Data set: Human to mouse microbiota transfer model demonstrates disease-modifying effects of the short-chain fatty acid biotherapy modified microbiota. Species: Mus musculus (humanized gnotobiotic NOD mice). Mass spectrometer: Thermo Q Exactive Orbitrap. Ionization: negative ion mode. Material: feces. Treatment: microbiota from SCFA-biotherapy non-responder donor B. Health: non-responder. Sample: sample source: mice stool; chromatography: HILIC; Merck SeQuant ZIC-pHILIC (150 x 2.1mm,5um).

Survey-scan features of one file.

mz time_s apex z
240.087 643 4.4e5 -
273.110 643 4.2e5 -
214.082 643 3.9e5 -
126.056 643 3.7e5 -
326.088 643 3.3e5 -
140.978 643 2.8e5 -
184.073 643 2.8e5 -
187.061 644 1.2e6 -
220.083 644 7.1e5 -
238.072 644 6.3e5 -
206.102 644 5.7e5 -
180.066 644 5.3e5 -
351.156 644 4.6e5 -
274.093 645 1.9e6 -
111.020 645 1.5e6 -
215.083 645 1.2e6 -
297.061 645 9.0e5 -
362.062 645 8.8e5 -
278.096 645 7.2e5 -
239.023 645 6.6e5 -
299.075 645 6.0e5 -
341.087 645 6.0e5 -
322.093 645 5.9e5 -
184.098 645 5.5e5 -
197.056 645 4.8e5 -
377.156 645 4.8e5 -
270.045 645 4.3e5 -
164.002 645 4.2e5 -
106.981 645 3.1e5 -
206.019 646 1.8e6 -
342.131 646 6.3e5 -
144.045 646 5.9e5 -
224.092 646 5.5e5 -
381.167 646 4.5e5 -
303.072 647 1.2e6 -
438.104 647 9.7e5 -
363.129 647 7.8e5 -
463.087 647 7.4e5 -
259.046 647 7.0e5 -
134.061 647 5.8e5 -
142.543 647 5.2e5 -
428.119 647 5.0e5 -
198.077 647 4.3e5 -
242.022 648 2.3e6 -
169.050 648 9.9e5 -
244.019 648 8.5e5 -
293.114 648 5.4e5 -
330.167 648 5.3e5 -
329.048 648 5.0e5 -
213.041 648 5.0e5 -
457.062 648 4.1e5 -
96.960 648 3.5e5 -
92.065 648 3.1e5 -
390.152 648 3.1e5 -
269.042 648 2.5e6 -
282.029 648 2.0e6 -
474.126 648 1.7e6 1
268.020 648 1.5e6 -
368.098 648 8.3e5 -
389.155 648 7.4e5 -
496.108 648 7.2e5 -
118.030 648 6.0e5 -
269.078 648 5.5e5 -
579.146 648 5.2e5 -
435.080 649 1.6e6 -
434.075 649 1.4e6 -
147.031 649 1.4e6 -
128.072 649 6.1e5 -
225.077 649 5.8e5 -
215.103 649 4.6e5 -
197.022 650 3.7e5 -
294.120 650 3.5e5 -
351.055 651 1.7e6 -
188.035 651 1.6e6 -
200.056 651 8.9e5 -
194.057 651 7.4e5 -
153.029 651 6.3e5 -
230.022 651 5.4e5 -
132.045 651 4.2e5 -
123.056 651 3.9e5 -
223.083 651 3.5e5 -
85.029 651 2.7e5 -
262.003 651 2.5e5 -
129.056 651 2.3e5 -
289.056 652 1.7e6 -
288.109 652 1.5e6 -
248.077 652 1.2e6 -
370.113 652 8.7e5 -
365.098 652 6.0e5 -
535.155 652 6.0e5 -
130.051 652 5.2e5 -
318.083 652 5.1e5 -
398.054 652 4.8e5 -
93.045 652 4.7e5 -
268.561 652 4.3e5 -
189.077 652 3.8e5 -
276.097 652 3.7e5 -
167.035 652 3.6e5 -
272.125 653 1.8e6 -
264.074 653 8.2e5 -
538.127 653 6.0e5 -
350.071 653 4.8e5 -
199.072 653 4.2e5 -
433.088 653 4.1e5 -
253.071 653 3.6e5 -
271.094 654 6.0e5 -
392.098 654 4.7e5 -
400.172 654 4.3e5 -
220.072 654 3.5e5 -
288.071 654 3.4e5 -
135.066 655 5.9e5 -
312.109 655 5.3e5 -
249.005 655 4.1e5 -
330.119 655 3.4e5 -
114.019 655 3.2e5 -
347.186 655 3.0e5 -
174.041 655 2.9e5 -
193.050 655 2.7e5 -
157.013 655 2.5e5 -
206.012 656 9.9e5 -
261.062 656 8.1e5 -
227.054 656 8.0e5 -
537.124 657 2.0e6 -
175.025 657 9.7e5 -
250.039 657 5.7e5 -
226.985 657 4.2e5 -
255.110 657 3.6e5 -
277.217 657 3.4e5 -
282.252 657 2.9e5 -
279.072 657 2.7e5 -
146.046 658 1.4e6 -
323.077 658 7.9e5 -
283.093 658 4.1e5 -
201.077 658 3.1e5 -
434.176 658 2.9e5 -
163.040 658 2.9e5 -
397.161 658 1.1e6 1
115.004 658 5.8e5 -
108.050 658 4.9e5 -
216.098 658 3.9e5 -
390.152 658 3.4e5 -
325.115 658 3.4e5 -
382.136 658 3.4e5 -
679.357 658 3.2e5 -
387.188 658 3.0e5 -
224.093 658 2.8e5 -
213.088 658 2.5e5 -
253.119 658 2.4e5 -
279.098 659 8.4e5 -
150.042 659 4.5e5 -
346.114 659 3.0e5 -
214.045 659 2.8e5 -
111.045 659 2.7e5 -
306.098 659 2.6e5 -
291.109 659 2.6e5 -
113.036 659 2.5e5 -
431.118 660 5.2e5 -
382.172 660 3.6e5 -
309.145 660 3.3e5 -
413.159 660 2.4e5 -
256.094 661 1.2e6 -
154.051 661 8.4e5 -
211.072 661 4.6e5 -
467.138 661 3.0e5 -
137.024 661 2.8e5 -
225.038 661 2.7e5 -
159.067 661 2.4e5 -
247.083 662 5.3e5 -
360.142 662 5.0e5 -
385.173 662 4.1e5 -
251.023 662 2.8e5 -
387.109 662 2.5e5 -
137.104 663 2.2e6 -
119.035 663 1.1e6 -
261.134 663 1.0e6 -
204.030 663 7.9e5 -
254.103 663 5.2e5 -
515.155 663 4.4e5 -
144.030 663 4.2e5 -
191.020 663 3.4e5 -
243.061 663 3.3e5 -
176.056 664 1.4e6 -
267.097 664 1.0e6 -
160.081 664 6.9e5 -
252.088 664 6.5e5 -
277.129 664 5.8e5 -
138.020 664 4.9e5 -
351.156 664 4.4e5 -
283.131 664 4.0e5 -
250.072 664 3.7e5 -
328.103 664 3.2e5 -
198.040 664 2.7e5 -
322.093 664 2.5e5 -
207.086 665 4.1e5 -
411.136 665 3.6e5 -
276.074 666 1.1e6 -
332.078 666 7.3e5 -
181.060 666 5.3e5 -
234.052 666 4.3e5 -
275.113 666 3.1e5 -
281.106 666 2.8e5 -
739.495 666 2.7e5 -
282.057 667 5.1e5 -
467.140 667 5.1e5 -
241.083 667 4.3e5 -
204.060 667 3.4e5 -
174.077 668 2.2e6 -
565.119 668 6.2e5 -
316.151 668 5.0e5 -
117.019 668 3.8e5 -
227.104 668 3.2e5 -
140.050 668 3.1e5 -
182.057 669 9.7e5 -
191.083 669 8.8e5 -
218.067 669 8.7e5 -
265.093 669 7.9e5 -
296.100 669 7.5e5 -
347.114 669 5.7e5 -
171.078 669 3.8e5 -
292.104 669 3.6e5 -
366.138 669 3.0e5 -
468.148 669 2.9e5 -
244.029 669 2.5e5 -
236.055 669 2.3e5 -
137.036 669 1.6e6 -
260.077 669 1.4e6 -
291.073 669 5.4e5 -
513.139 669 3.9e5 -
230.103 669 3.8e5 -
455.097 669 3.7e5 -
391.124 669 2.8e5 -
239.104 670 1.4e6 1
89.024 670 1.1e6 -
219.051 670 9.5e5 -
179.082 670 8.2e5 -
116.072 670 7.1e5 -
336.108 670 5.0e5 -
259.071 670 4.9e5 -
288.081 670 4.2e5 -
324.105 670 3.6e5 -
510.191 670 2.9e5 -
172.025 670 2.7e5 -
244.045 671 2.3e6 -
178.073 671 1.1e6 -
197.012 671 1.1e6 -
284.045 671 9.7e5 -
285.061 671 5.4e5 -
212.067 671 3.9e5 -
197.082 671 3.0e5 -
197.093 672 4.5e5 -
266.027 672 4.0e5 -
323.123 672 3.6e5 -
309.107 673 2.0e6 1
202.018 673 1.9e6 -
178.044 673 5.3e5 -
180.028 673 4.7e5 -
222.041 673 2.8e5 -
215.067 673 2.4e5 -
430.134 673 2.4e5 -
187.098 674 1.9e6 1
273.062 674 1.5e6 -
159.038 674 5.7e5 -
325.098 674 5.2e5 -
188.056 674 5.2e5 -
281.113 674 4.3e5 -
334.097 674 3.4e5 -
93.045 674 2.9e5 -
303.145 674 2.4e5 -
319.082 675 2.4e6 1
446.178 675 8.7e5 -
153.019 675 4.9e5 -
209.012 676 6.4e5 -
361.093 676 4.5e5 -
217.119 676 3.9e5 -
372.128 676 3.4e5 -
261.099 677 2.5e5 -
421.135 678 1.7e6 -
159.049 678 1.4e6 1
189.088 678 1.2e6 -
176.002 678 8.4e5 -
319.061 678 7.8e5 -
381.118 678 2.9e5 -
339.072 678 2.8e5 -
424.145 678 2.5e5 -
449.129 679 6.4e5 1
397.186 679 4.2e5 -
255.050 679 2.4e5 -
269.114 679 1.1e6 -
292.082 679 4.7e5 -
177.077 680 1.9e6 -
350.121 680 1.1e6 1
281.088 680 6.8e5 -
210.077 680 6.3e5 -
145.051 680 6.3e5 -
355.102 680 3.9e5 -
273.079 680 2.9e5 -
195.030 680 2.7e5 -
355.150 680 2.7e5 -
229.083 681 5.9e5 -
154.057 681 4.2e5 -
171.066 681 3.1e5 -
399.177 681 2.7e5 -
306.092 681 2.7e5 -
320.100 682 9.0e5 -
303.120 682 5.1e5 -
214.083 682 4.3e5 -
422.138 682 3.5e5 -
219.098 682 3.2e5 -
262.072 682 3.0e5 -
311.076 682 2.8e5 -
193.017 682 2.5e5 -
294.064 682 2.4e5 -
282.029 683 5.9e5 -
432.150 683 5.0e5 -
219.087 683 3.8e5 -
371.097 683 3.3e5 -
150.056 683 2.9e5 -
257.067 684 1.0e6 -
172.098 685 1.7e6 -
300.121 685 1.3e6 1
239.092 686 2.3e6 1
218.075 687 1.0e6 -
187.025 687 3.5e5 -
143.059 687 2.7e5 -
194.075 688 2.8e5 -
273.133 689 3.7e5 -
184.073 689 3.7e5 -
386.092 689 3.6e5 -
390.175 689 2.7e5 -
327.072 690 1.6e6 1
219.078 690 3.8e5 -
150.042 690 3.5e5 -
270.110 690 3.4e5 -
364.125 690 3.2e5 -
325.153 690 3.0e5 -
349.090 690 3.0e5 -
236.023 690 2.7e5 -
514.324 691 2.2e6 1
292.050 691 1.3e6 -
232.082 691 9.7e5 -
228.099 691 7.9e5 -
185.093 691 6.3e5 -
368.082 691 4.2e5 -
368.120 691 2.6e5 -
378.140 691 2.6e5 -
342.150 691 2.4e5 -
267.047 691 1.7e6 -
175.061 691 1.2e6 -
389.172 691 9.8e5 -
172.062 691 7.3e5 -
239.067 691 2.9e5 -
313.104 692 6.3e5 -
146.966 692 3.9e5 -
203.013 692 3.3e5 -
241.217 692 3.3e5 -
124.991 692 2.9e5 -
199.025 693 2.9e5 -
121.029 694 6.7e5 -
740.493 694 5.1e5 -
155.046 694 3.4e5 -
87.009 694 3.4e5 -
184.098 694 2.4e5 -
216.113 695 2.1e6 -
343.163 695 2.0e6 1
411.135 695 2.9e5 -
238.095 695 2.7e5 -
114.020 695 2.6e5 -
171.041 696 1.1e6 -
197.045 696 6.7e5 -
225.064 696 5.5e5 -
285.094 696 5.2e5 -
260.133 696 3.2e5 -
283.078 697 1.6e6 -
138.056 697 3.5e5 -
403.103 697 3.0e5 -
314.072 697 2.4e5 -
185.057 698 9.9e5 -
147.030 698 5.4e5 -
202.120 698 2.7e5 -
223.028 698 2.7e5 -
223.072 698 2.6e5 -
249.109 698 2.5e5 -
254.115 698 2.4e5 -
128.035 699 1.5e6 -
187.109 699 7.4e5 -
288.070 699 6.0e5 -
175.025 699 4.8e5 -
160.098 699 3.8e5 -
385.110 699 3.7e5 -
268.094 699 2.8e5 -
369.166 699 2.6e5 -
275.089 700 3.1e5 -
269.078 700 2.7e5 -
259.130 701 2.2e6 -
172.991 701 6.2e5 -
167.035 701 3.4e5 -
321.061 701 3.2e5 -
153.541 701 2.3e5 -
198.088 702 3.7e5 -
468.172 702 2.8e5 -
